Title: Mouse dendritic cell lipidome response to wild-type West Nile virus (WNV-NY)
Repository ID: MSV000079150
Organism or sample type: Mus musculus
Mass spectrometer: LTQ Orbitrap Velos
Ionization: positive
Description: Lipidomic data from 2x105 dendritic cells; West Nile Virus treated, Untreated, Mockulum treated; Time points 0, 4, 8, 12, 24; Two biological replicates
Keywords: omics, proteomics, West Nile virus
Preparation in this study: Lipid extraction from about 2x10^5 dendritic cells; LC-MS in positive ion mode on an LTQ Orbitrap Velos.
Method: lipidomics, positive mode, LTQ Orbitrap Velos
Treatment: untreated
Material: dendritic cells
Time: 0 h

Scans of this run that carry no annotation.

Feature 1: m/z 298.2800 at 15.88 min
strong (>30%): 281.244
medium (5-30%): 263.215 280.291
weak (<5%): 139.158 171.088 183.140 185.168 197.151 211.202 225.219 235.237 245.203

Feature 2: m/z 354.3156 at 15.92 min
strong (>30%): 336.340 337.310
medium (5-30%): 103.075 175.139 267.025 280.237 282.210 294.191 296.228 298.272 309.370 316.311 318.245 319.206 326.211
weak (<5%): 168.110 225.136 308.362

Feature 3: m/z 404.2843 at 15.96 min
strong (>30%): 359.331 386.294 387.269
medium (5-30%): 269.220 327.185 340.207 341.246 344.278 348.145 349.108 357.354 358.310 360.304 363.132 366.294 368.366 369.338 372.338

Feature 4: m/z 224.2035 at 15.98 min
strong (>30%): 189.181 206.080 207.167
medium (5-30%): 93.128 149.186 149.986 163.200 165.214 168.132 168.795 196.251 205.246 208.046
weak (<5%): 109.100 133.015 135.164 139.056 183.060

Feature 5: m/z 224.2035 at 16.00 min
strong (>30%): 189.008 206.241 207.184
medium (5-30%): 123.160 135.136 147.038 149.110 167.012 168.099 177.132 178.059 182.110 192.157 205.209 208.095 209.030
weak (<5%): 150.015 183.082

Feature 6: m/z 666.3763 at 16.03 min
strong (>30%): 509.190 621.316
medium (5-30%): 271.208 279.117 335.180 453.127 565.253
weak (<5%): 213.166 215.145 223.054 243.177 433.159

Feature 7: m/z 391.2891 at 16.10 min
strong (>30%): 113.066 149.019 279.131 335.158 373.326 374.273
medium (5-30%): 167.042 191.179 261.089 279.950 317.306 319.313 331.268 345.312 346.273 349.737 355.423 359.316

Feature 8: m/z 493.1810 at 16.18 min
strong (>30%): 260.995 369.187 393.091 449.154 493.181
medium (5-30%): 147.118 181.028 337.027
weak (<5%): 189.166 305.022 437.118

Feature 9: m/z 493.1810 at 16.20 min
strong (>30%): 369.187 393.103 449.167
medium (5-30%): 437.125
weak (<5%): 337.047 369.826 393.970 449.994 475.327

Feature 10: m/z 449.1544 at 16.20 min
strong (>30%): 260.995 393.091 449.154
medium (5-30%): 147.118 337.027 366.225
weak (<5%): 99.027 117.011 120.983 165.033 171.128 171.151 179.050 189.166 243.020 313.125 367.227 417.146

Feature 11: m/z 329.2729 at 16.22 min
strong (>30%): 98.985
medium (5-30%): 174.994 176.991 195.038 217.064 268.266 273.128 312.235
weak (<5%): 95.087 99.027 121.103 123.118 149.134 262.906 273.181 297.186 311.207 311.236

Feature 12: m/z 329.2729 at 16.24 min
strong (>30%): 252.967 311.268
medium (5-30%): 174.991 251.045 273.188 297.152 312.210
weak (<5%): 176.965 229.202 245.120 255.209 257.220 268.248 269.193 283.214 293.195 301.292 313.268
